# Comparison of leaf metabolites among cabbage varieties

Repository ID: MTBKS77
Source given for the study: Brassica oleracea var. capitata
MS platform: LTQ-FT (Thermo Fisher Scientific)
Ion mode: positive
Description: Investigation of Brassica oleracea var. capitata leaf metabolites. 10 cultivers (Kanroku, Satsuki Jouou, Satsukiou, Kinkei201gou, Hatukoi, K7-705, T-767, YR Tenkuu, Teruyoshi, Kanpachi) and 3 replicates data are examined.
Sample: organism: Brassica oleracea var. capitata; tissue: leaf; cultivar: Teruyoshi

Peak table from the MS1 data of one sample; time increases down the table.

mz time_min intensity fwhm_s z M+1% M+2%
612.288 54.16 7.6e3 10 - - -
609.270 54.19 2.4e4 38 - - -
539.625 54.19 1.3e4 17 - - -
1119.652 54.19 1.1e4 26 - - -
540.446 54.21 1.0e4 24 - - -
630.191 54.21 9.8e3 44 - - -
1286.171 54.24 1.3e4 61 - - -
728.331 54.24 8.4e3 43 - - -
1121.642 54.27 1.9e4 152 - - -
1017.499 54.27 9.0e3 17 - - -
266.232 54.29 1.7e4 60 - - -
378.018 54.29 1.6e4 42 - - -
1125.542 54.29 7.8e3 17 - - -
1123.824 54.29 7.3e3 22 - - -
870.704 54.32 9.5e3 19 - - -
1444.405 54.32 7.2e3 7 - - -
640.287 54.35 8.5e3 16 - - -
1384.400 54.35 8.2e3 17 - - -
376.021 54.38 2.0e4 10 - - -
1357.795 54.38 1.5e4 27 1 88 -
497.112 54.38 6.2e3 9 - - -
766.508 54.41 1.6e4 24 - - -
1372.379 54.41 1.0e4 25 - - -
999.290 54.41 8.6e3 10 - - -
496.421 54.44 1.2e4 9 - - -
812.420 54.44 8.4e3 14 - - -
282.279 54.47 2.3e4 16 - - -
810.939 54.47 1.2e4 27 - - -
888.582 54.47 1.2e4 14 - - -
271.188 54.47 9.7e3 47 - - -
1029.516 54.47 8.1e3 16 - - -
1121.731 54.47 8.1e3 17 - - -
1101.632 54.47 7.5e3 24 - - -
377.048 54.47 7.4e3 17 - - -
771.503 54.49 3.9e4 27 1 47 -
309.997 54.49 2.9e4 19 - - -
716.568 54.49 2.5e4 20 - - -
587.467 54.49 2.0e4 24 1 60 -
787.477 54.49 1.1e4 19 - - -
768.553 54.52 1.6e4 19 - - -
766.532 54.52 1.6e4 29 1 78 -
1139.694 54.52 1.0e4 10 - - -
1126.548 54.52 7.5e3 21 - - -
608.267 54.52 6.5e3 19 - - -
359.751 54.55 1.1e4 19 - - -
359.742 54.55 1.0e4 16 - - -
771.463 54.55 7.7e3 14 - - -
926.585 54.61 1.5e4 19 - - -
816.657 54.61 9.0e3 15 - - -
235.161 54.61 6.5e3 27 - - -
1218.776 54.67 1.6e4 111 - - -
1126.731 54.67 7.7e3 14 - - -
382.029 54.70 2.9e4 60 - - -
380.039 54.72 2.6e4 5 - - -
378.018 54.72 1.1e4 12 - - -
1121.725 54.72 8.0e3 15 - - -
727.348 54.75 1.4e4 19 - - -
1028.516 54.75 1.1e4 38 - - -
1286.170 54.75 8.3e3 15 - - -
865.658 54.78 1.2e4 14 - - -
924.272 54.81 1.2e4 41 - - -
998.289 54.81 1.0e4 20 1 64 -
1037.429 54.81 8.6e3 12 - - -
266.232 54.83 1.5e4 31 - - -
845.693 54.83 1.3e4 15 - - -
1118.653 54.83 1.3e4 34 - - -
308.000 54.86 3.8e4 20 - - -
1124.539 54.86 2.2e4 27 - - -
1123.509 54.86 1.2e4 17 - - -
1133.743 54.86 9.2e3 20 - - -
742.352 54.86 6.7e3 12 - - -
864.654 54.89 1.8e4 19 - - -
1383.399 54.89 1.1e4 15 - - -
1287.171 54.89 1.1e4 20 - - -
1295.372 54.89 1.0e4 7 - - -
843.659 54.89 1.0e4 17 - - -
842.652 54.89 9.4e3 24 - - -
1385.400 54.89 6.9e3 10 - - -
842.696 54.89 6.7e3 8 - - -
1123.825 54.92 6.7e3 10 - - -
1100.714 54.95 3.2e4 58 - - -
1372.380 54.95 1.2e4 19 - - -
1126.611 54.95 1.0e4 36 - - -
1139.619 54.95 8.1e3 20 - - -
811.902 55.04 2.4e4 18 - - -
469.354 55.04 2.2e4 54 - - -
235.173 55.04 2.1e4 12 - - -
539.620 55.04 2.0e4 15 - - -
236.180 55.04 2.0e4 70 - - -
359.747 55.04 1.8e4 12 - - -
269.811 55.04 1.5e4 19 - - -
579.270 55.06 1.8e4 8 - - -
378.017 55.06 1.6e4 22 - - -
309.989 55.06 1.4e4 13 - - -
1114.555 55.09 3.7e4 29 2 136 -
570.326 55.09 2.5e4 10 - - -
834.409 55.09 2.4e4 26 2 94 -
657.266 55.09 1.7e4 32 - - -
235.185 55.09 1.5e4 31 - - -
1080.221 55.12 2.2e4 19 3 214 -
818.371 55.12 1.1e4 14 2 72 -
1102.770 55.14 9.2e3 18 - - -
818.396 55.17 1.6e4 9 2 73 -
265.953 55.22 1.5e4 11 - - -
307.990 55.22 1.3e4 20 - - -
1101.628 55.27 2.0e4 60 - - -
309.986 55.27 1.3e4 13 - - -
1362.768 55.27 1.2e4 24 - - -
311.005 55.27 1.1e4 18 - - -
810.978 55.27 8.7e3 14 - - -
843.457 55.27 8.3e3 9 - - -
1115.557 55.30 2.9e4 34 1 33 -
818.871 55.32 1.2e4 12 - - -
378.025 55.32 1.2e4 15 - - -
223.544 55.32 8.5e3 18 - - -
311.992 55.35 3.0e4 10 - - -
811.901 55.35 1.9e4 13 2 60 -
308.977 55.35 8.3e3 18 - - -
534.937 55.37 1.4e4 21 - - -
834.867 55.37 5.4e3 21 - - -
379.039 55.42 1.7e4 18 - - -
269.948 55.42 1.3e4 24 - - -
308.997 55.42 1.1e4 15 - - -
570.324 55.42 1.0e4 24 - - -
223.540 55.42 9.0e3 13 - - -
313.992 55.45 1.3e4 14 - - -
307.986 55.45 3.1e3 9 - - -
609.222 55.47 6.9e3 14 - - -
1101.557 55.47 5.2e3 9 - - -
376.047 55.47 4.9e3 6 - - -
843.455 55.52 5.6e3 14 1 73 -
380.032 55.55 2.9e4 11 - - -
309.986 55.55 1.2e4 11 - - -
534.937 55.55 1.1e4 14 - - -
835.413 55.55 9.1e3 11 - - -
626.345 55.55 7.5e3 8 - - -
1103.633 55.55 6.0e3 8 - - -
1125.618 55.55 4.6e3 15 - - -
1217.475 55.55 4.0e3 14 - - -
540.595 55.55 3.7e3 41 - - -
497.746 55.57 6.4e3 15 - - -
265.948 55.57 4.1e3 49 - - -
1124.540 55.57 3.6e3 15 - - -
313.002 55.57 2.9e3 9 - - -
609.324 55.60 3.5e3 11 - - -
1125.546 55.65 3.8e3 12 - - -
307.989 55.67 9.9e3 22 - - -
309.986 55.67 7.0e3 14 - - -
311.992 55.75 1.6e4 11 - - -
608.274 55.75 1.4e4 12 - - -
818.397 55.75 1.0e4 21 - - -
308.997 55.75 9.3e3 14 - - -
1081.556 55.75 8.6e3 11 - - -
310.994 55.75 8.5e3 14 - - -
267.946 55.75 7.7e3 9 - - -
819.371 55.75 5.5e3 11 - - -
810.825 55.78 4.3e3 39 - - -
625.249 55.78 2.6e3 15 - - -
376.046 55.80 3.3e3 20 - - -
309.986 55.88 5.1e3 12 - - -
1080.221 55.91 4.8e3 8 - - -
1126.049 55.91 2.8e3 12 - - -
1495.763 55.93 7.1e3 23 - - -
642.274 55.93 5.4e3 15 - - -
310.007 55.93 3.4e3 17 - - -
1115.521 55.93 3.3e3 20 - - -
267.951 55.98 3.7e4 28 - - -
380.032 55.98 1.6e4 25 - - -
541.282 55.98 8.1e3 15 - - -
1115.023 55.98 4.9e3 8 - - -
810.340 56.01 2.0e4 11 - - -
312.998 56.01 1.9e4 25 - - -
307.989 56.01 1.1e4 8 - - -
309.986 56.01 9.7e3 8 - - -
269.948 56.01 8.4e3 9 - - -
570.326 56.01 5.1e3 8 - - -
835.411 56.01 4.6e3 35 - - -
609.220 56.01 4.3e3 12 - - -
810.478 56.01 4.3e3 30 2 75 -
313.992 56.03 8.8e3 17 - - -
611.277 56.03 4.8e3 14 - - -
811.942 56.03 4.1e3 33 - - -
640.287 56.06 4.5e3 12 - - -
1218.461 56.09 2.8e3 16 - - -
309.005 56.11 3.8e4 11 - - -
311.002 56.14 3.2e4 11 - - -
235.179 56.14 3.1e4 13 - - -
1103.639 56.16 3.9e3 54 - - -
609.205 56.16 3.1e3 6 - - -
1123.795 56.16 2.9e3 17 - - -
819.399 56.16 2.1e3 13 - - -
307.989 56.19 9.4e3 8 - - -
265.954 56.22 3.0e4 36 - - -
267.951 56.22 2.7e4 10 - - -
308.007 56.22 1.3e4 6 - - -
642.275 56.22 3.6e3 32 - - -
1218.521 56.22 3.6e3 17 - - -
609.220 56.22 2.7e3 11 - - -
1419.190 56.24 3.9e3 11 - - -
1217.461 56.24 3.6e3 27 - - -
380.039 56.24 2.9e3 30 - - -
611.310 56.24 1.9e3 20 - - -
1233.549 56.27 3.9e3 16 - - -
844.460 56.27 3.4e3 35 - - -
810.340 56.30 1.2e4 8 - - -
309.001 56.30 8.6e3 20 - - -
611.266 56.30 4.2e3 17 - - -
266.957 56.30 3.2e3 35 - - -
267.951 56.32 2.9e4 11 - - -
609.229 56.32 6.4e3 17 - - -
986.311 56.32 3.4e3 16 - - -
625.252 56.35 2.7e3 9 - - -
313.992 56.37 6.5e3 43 - - -
1081.559 56.37 2.3e3 14 - - -
265.954 56.40 2.2e4 6 - - -
307.989 56.40 7.3e3 13 - - -
378.030 56.40 6.9e3 20 - - -
308.977 56.40 3.4e3 19 - - -
312.005 56.40 2.4e3 9 - - -
1140.585 56.40 1.8e3 13 - - -
269.948 56.43 7.0e3 25 - - -
378.040 56.43 4.9e3 8 - - -
1363.267 56.45 3.8e3 21 - - -
821.892 56.45 3.4e3 14 - - -
1118.653 56.48 3.8e3 25 - - -
626.344 56.48 3.3e3 8 - - -
308.993 56.48 1.5e3 13 - - -
1280.558 56.51 3.5e3 14 - - -
310.006 56.51 1.8e3 25 - - -
1102.824 56.51 1.7e3 13 - - -
1080.220 56.53 4.7e3 32 - - -
811.842 56.53 2.2e3 13 - - -
1360.710 56.53 2.2e3 13 - - -
235.179 56.56 3.2e4 6 - - -
1217.606 56.56 2.7e3 27 - - -
1127.692 56.58 4.2e3 5 - - -
609.326 56.58 2.7e3 25 - - -
312.005 56.58 2.3e3 11 - - -
810.340 56.61 1.5e4 18 - - -
810.978 56.61 3.4e3 21 - - -
1218.523 56.64 3.9e3 13 - - -
306.980 56.64 2.9e3 16 - - -
609.174 56.64 1.9e3 11 - - -
810.286 56.64 1.7e3 13 - - -
236.182 56.66 7.3e3 14 - - -
821.390 56.66 2.9e3 17 - - -
380.032 56.72 1.8e4 40 - - -
312.998 56.72 1.4e4 32 - - -
541.282 56.72 4.6e3 14 - - -
235.185 56.72 3.5e3 11 - - -
611.310 56.72 2.1e3 11 - - -
1125.763 56.80 2.3e3 38 - - -
269.948 56.82 6.4e3 22 - - -
280.006 56.85 3.6e3 14 - - -
